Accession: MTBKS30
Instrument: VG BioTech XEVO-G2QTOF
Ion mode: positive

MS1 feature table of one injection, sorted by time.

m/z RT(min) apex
224.167 7.14 2.2e2
167.144 7.14 2.0e2
156.991 7.14 1.4e2
224.163 7.15 2.3e2
209.154 7.15 1.5e2
149.929 7.15 1.3e2
184.984 7.18 3.2e2
253.221 7.18 1.2e2
181.161 7.18 1.3e2
130.966 7.18 1.7e2
183.146 7.18 1.2e2
165.984 7.18 1.2e2
110.018 7.19 2.3e2
91.506 7.19 1.4e2
131.533 7.19 1.2e2
449.105 7.19 3.3e2
128.950 7.19 2.0e2
223.989 7.19 1.5e2
279.098 7.19 1.4e2
102.033 7.19 1.4e2
295.225 7.19 1.3e2
199.169 7.20 1.9e2
185.152 7.20 1.9e2
158.000 7.20 1.4e2
253.216 7.20 1.5e2
90.502 7.20 2.3e2
188.959 7.21 1.8e2
251.203 7.21 1.7e2
186.984 7.21 1.2e2
224.165 7.22 2.5e2
139.992 7.22 1.8e2
527.194 7.22 1.4e2
169.975 7.23 1.6e2
139.982 7.23 1.5e2
91.503 7.24 1.6e2
186.954 7.24 1.3e2
130.969 7.24 1.2e2
190.956 7.25 1.9e2
184.982 7.26 3.4e2
139.987 7.26 3.0e2
449.111 7.26 2.7e2
169.976 7.26 2.0e2
269.211 7.26 1.5e2
163.040 7.27 3.1e2
182.959 7.27 1.5e2
149.930 7.28 1.6e2
91.502 7.28 1.4e2
171.144 7.28 1.2e2
449.096 7.28 2.3e2
128.950 7.28 1.9e2
204.134 7.28 1.8e2
184.985 7.28 3.0e2
153.127 7.28 2.1e2
195.991 7.28 1.6e2
188.959 7.29 1.4e2
228.270 7.29 1.4e2
224.164 7.29 1.3e2
147.930 7.29 1.3e2
102.032 7.29 1.5e2
167.138 7.31 1.2e2
186.977 7.31 1.1e2
449.103 7.31 2.6e2
90.503 7.31 1.3e2
223.991 7.31 1.4e2
141.982 7.31 1.3e2
295.227 7.32 2.2e2
499.237 7.32 1.8e2
94.046 7.32 2.4e2
293.214 7.32 1.3e2
253.212 7.33 1.4e2
224.170 7.35 1.4e2
113.016 7.36 1.7e2
130.049 7.36 1.3e2
634.301 7.37 4.5e2
251.196 7.37 1.1e2
634.280 7.37 1.8e2
269.209 7.37 1.1e2
186.958 7.38 2.3e2
449.110 7.38 1.4e2
184.988 7.38 2.2e2
224.165 7.38 2.2e2
156.991 7.38 1.5e2
158.004 7.38 1.5e2
527.188 7.38 1.4e2
128.948 7.38 1.3e2
151.036 7.38 1.3e2
139.990 7.39 1.7e2
171.994 7.39 1.5e2
130.970 7.39 1.1e2
184.983 7.40 2.2e2
199.166 7.40 1.5e2
223.987 7.40 1.2e2
94.043 7.41 1.7e2
156.994 7.41 1.5e2
112.521 7.41 1.2e2
261.054 7.42 2.0e2
110.020 7.42 2.4e2
184.991 7.42 1.2e2
178.055 7.43 3.5e2
186.957 7.43 2.2e2
90.508 7.43 2.2e2
253.217 7.43 1.4e2
261.044 7.43 1.3e2
223.096 7.44 2.9e2
224.164 7.44 2.2e2
449.100 7.44 2.1e2
91.502 7.44 1.9e2
111.520 7.44 2.1e2
269.209 7.44 1.3e2
449.114 7.46 1.9e2
130.964 7.46 1.6e2
245.075 7.46 1.3e2
163.040 7.46 3.9e2
139.991 7.46 1.4e2
113.018 7.46 1.3e2
225.185 7.46 1.2e2
150.027 7.47 1.7e2
537.248 7.47 1.4e2
151.036 7.48 1.2e2
153.127 7.51 3.0e2
158.958 7.51 2.7e2
449.106 7.51 2.2e2
199.171 7.51 1.9e2
139.982 7.51 1.2e2
184.983 7.52 3.5e2
111.524 7.52 2.3e2
223.986 7.52 1.5e2
130.969 7.52 1.2e2
112.519 7.52 3.1e2
110.022 7.52 2.1e2
163.036 7.52 3.9e2
94.047 7.52 1.4e2
188.960 7.52 1.1e2
90.509 7.53 2.4e2
185.150 7.53 1.3e2
111.522 7.54 2.1e2
111.518 7.54 1.5e2
186.984 7.54 1.7e2
158.001 7.54 1.4e2
190.957 7.54 1.3e2
113.019 7.55 1.6e2
316.286 7.55 2.4e2
153.124 7.55 1.7e2
130.050 7.55 1.4e2
153.131 7.56 1.6e2
182.961 7.56 1.1e2
156.990 7.56 1.7e2
140.998 7.56 1.6e2
167.142 7.56 1.1e2
224.163 7.56 2.2e2
184.985 7.57 3.6e2
449.104 7.57 2.2e2
177.055 7.57 1.9e2
355.103 7.57 1.2e2
158.962 7.57 3.5e2
91.505 7.57 1.8e2
195.992 7.57 1.2e2
131.533 7.57 1.2e2
110.019 7.58 3.2e2
224.168 7.58 1.7e2
158.958 7.59 2.8e2
251.203 7.59 1.5e2
449.111 7.60 1.7e2
209.060 7.60 4.2e2
169.977 7.60 1.7e2
186.958 7.60 1.4e2
182.958 7.61 1.5e2
102.033 7.61 1.3e2
112.518 7.61 1.6e2
91.506 7.62 1.7e2
149.933 7.62 1.1e2
158.960 7.62 3.8e2
182.986 7.62 1.6e2
171.146 7.62 1.2e2
130.963 7.63 1.4e2
91.501 7.63 1.3e2
223.983 7.63 1.3e2
281.249 7.63 1.2e2
179.140 7.63 1.1e2
90.504 7.64 3.7e2
94.045 7.64 2.3e2
111.522 7.64 2.0e2
223.991 7.65 1.5e2
163.034 7.65 1.8e2
147.931 7.65 1.6e2
199.166 7.65 1.1e2
148.061 7.65 1.4e2
151.033 7.65 1.4e2
110.020 7.68 3.5e2
224.167 7.68 2.9e2
185.155 7.68 1.6e2
102.033 7.68 1.4e2
199.170 7.68 1.2e2
295.225 7.68 1.1e2
163.146 7.68 1.1e2
1022.351 7.69 2.3e2
326.586 7.69 2.0e2
169.975 7.69 1.8e2
186.982 7.69 1.8e2
90.508 7.70 1.7e2
515.212 7.70 1.4e2
1039.416 7.70 1.3e2
551.153 7.71 2.9e2
1059.340 7.71 2.5e2
328.623 7.71 2.0e2
113.015 7.71 1.7e2
195.995 7.71 1.4e2
543.698 7.71 1.2e2
324.086 7.72 2.8e2
514.218 7.72 2.3e2
1038.415 7.73 2.4e2
316.100 7.74 3.3e2
345.603 7.74 2.7e2
139.987 7.74 2.5e2
449.116 7.74 1.5e2
184.990 7.75 2.8e2
160.096 7.75 1.1e2
269.206 7.75 1.2e2
308.615 7.76 1.6e2
156.992 7.76 1.9e2
126.971 7.77 1.2e2
184.980 7.78 2.2e2
113.019 7.78 2.1e2
190.956 7.78 1.7e2
90.502 7.78 1.6e2
148.056 7.78 1.3e2
195.990 7.78 1.3e2
116.071 7.78 1.1e2
223.988 7.78 2.0e2
197.154 7.78 1.3e2
281.245 7.79 2.0e2
110.017 7.79 1.4e2
112.516 7.79 1.1e2
158.963 7.79 2.7e2
94.044 7.79 1.6e2
251.201 7.80 1.7e2
184.985 7.82 3.8e2
94.046 7.82 2.5e2
295.230 7.82 1.3e2
89.504 7.82 1.2e2
169.978 7.83 1.2e2
213.183 7.83 1.2e2
186.982 7.83 1.6e2
186.959 7.83 1.4e2
130.050 7.84 1.9e2
148.062 7.84 1.4e2
171.148 7.84 1.3e2
128.950 7.84 1.3e2
224.167 7.84 2.5e2
449.104 7.84 2.5e2
111.521 7.85 2.9e2
163.038 7.86 4.1e2
269.212 7.86 2.7e2
251.199 7.86 2.3e2
251.139 7.86 1.2e2
319.305 7.87 2.1e2
147.928 7.87 1.4e2
224.158 7.88 1.8e2
139.988 7.88 3.5e2
355.103 7.88 1.3e2
181.156 7.88 1.2e2
223.987 7.89 2.8e2
91.503 7.89 2.0e2
151.036 7.89 1.9e2
195.996 7.89 1.2e2
110.022 7.89 2.0e2
213.184 7.89 1.6e2
190.956 7.89 1.2e2
148.056 7.89 1.1e2
269.209 7.90 1.5e2
169.974 7.90 1.5e2
113.016 7.91 1.9e2
251.202 7.91 1.5e2
171.144 7.91 1.4e2
110.020 7.91 2.9e2
199.171 7.91 2.1e2
156.989 7.91 1.6e2
190.951 7.91 1.1e2
90.503 7.92 1.7e2
102.033 7.92 1.4e2
195.991 7.92 1.2e2
149.930 7.92 1.4e2
279.235 7.92 1.1e2
449.104 7.93 2.5e2
112.519 7.93 2.2e2
142.124 7.93 1.5e2
130.050 7.93 1.6e2
153.127 7.93 1.5e2
355.096 7.93 1.4e2
156.993 7.94 1.6e2
186.983 7.94 2.2e2
169.976 7.94 1.6e2
128.949 7.94 1.4e2
185.155 7.94 1.1e2
511.193 7.95 2.8e2
224.166 7.95 2.1e2
188.955 7.95 1.4e2
132.529 7.95 1.3e2
449.108 7.95 1.4e2
131.534 7.95 1.7e2
224.161 7.96 2.0e2
110.017 7.96 1.9e2
151.035 7.97 1.4e2
251.201 7.97 1.3e2
111.523 7.97 3.1e2
295.228 7.97 2.7e2
171.148 7.97 1.4e2
225.187 7.97 1.1e2
142.121 8.00 1.4e2
156.991 8.01 1.7e2
139.984 8.01 1.4e2
281.248 8.02 3.1e2
195.993 8.02 1.1e2
165.982 8.02 1.6e2
163.032 8.02 1.4e2
186.957 8.02 1.3e2
182.961 8.02 1.3e2
158.962 8.03 4.1e2
151.035 8.03 1.9e2
113.018 8.04 1.9e2
149.931 8.04 1.1e2
297.240 8.04 1.1e2
148.061 8.04 1.6e2
449.099 8.05 1.8e2
90.509 8.05 1.8e2
154.990 8.05 1.4e2
147.931 8.05 1.3e2
163.040 8.05 3.2e2
169.976 8.06 1.3e2
213.190 8.06 1.1e2
158.958 8.07 3.3e2
141.983 8.07 2.5e2
449.119 8.07 1.7e2
186.984 8.07 1.8e2
195.997 8.07 1.6e2
227.202 8.07 1.1e2
112.518 8.07 1.9e2
224.164 8.08 2.5e2
279.233 8.08 2.2e2
129.127 8.08 1.7e2
158.003 8.08 1.4e2
156.993 8.08 1.7e2
111.118 8.08 1.6e2
151.037 8.08 1.5e2
158.985 8.09 1.4e2
139.986 8.09 2.4e2
188.950 8.09 1.3e2
355.104 8.10 1.4e2
148.061 8.10 1.3e2
147.930 8.10 1.1e2
195.993 8.11 1.5e2
269.214 8.11 1.6e2
171.150 8.11 1.5e2
140.995 8.11 1.5e2
153.129 8.11 1.5e2
151.031 8.11 1.2e2
163.036 8.12 2.9e2
223.987 8.13 2.1e2
165.982 8.13 1.2e2
281.245 8.14 3.9e2
90.507 8.14 2.7e2
91.506 8.14 2.2e2
279.227 8.14 1.4e2
224.163 8.15 2.5e2
186.982 8.15 2.3e2
449.110 8.15 2.2e2
142.121 8.15 1.3e2
130.965 8.17 1.2e2
190.958 8.18 2.2e2
141.984 8.19 1.2e2
110.020 8.20 2.7e2
151.038 8.20 1.2e2
148.060 8.20 1.1e2
239.197 8.20 1.3e2
195.988 8.21 1.1e2
188.958 8.21 1.5e2
147.931 8.21 1.7e2
186.984 8.21 1.6e2
169.979 8.21 1.5e2
393.058 8.21 1.2e2
128.951 8.22 1.5e2
279.236 8.22 1.4e2
223.990 8.22 1.7e2
449.092 8.22 1.4e2
169.973 8.22 1.1e2
415.206 8.23 1.2e2
190.957 8.23 1.3e2
449.112 8.23 2.3e2
251.200 8.23 2.0e2
147.934 8.23 1.1e2
281.252 8.24 2.2e2
131.533 8.24 1.6e2
132.531 8.25 1.4e2
141.984 8.25 1.2e2
110.018 8.25 2.6e2
113.017 8.25 2.5e2
227.202 8.25 1.4e2
279.230 8.26 3.2e2
94.045 8.26 1.6e2
153.128 8.26 1.5e2
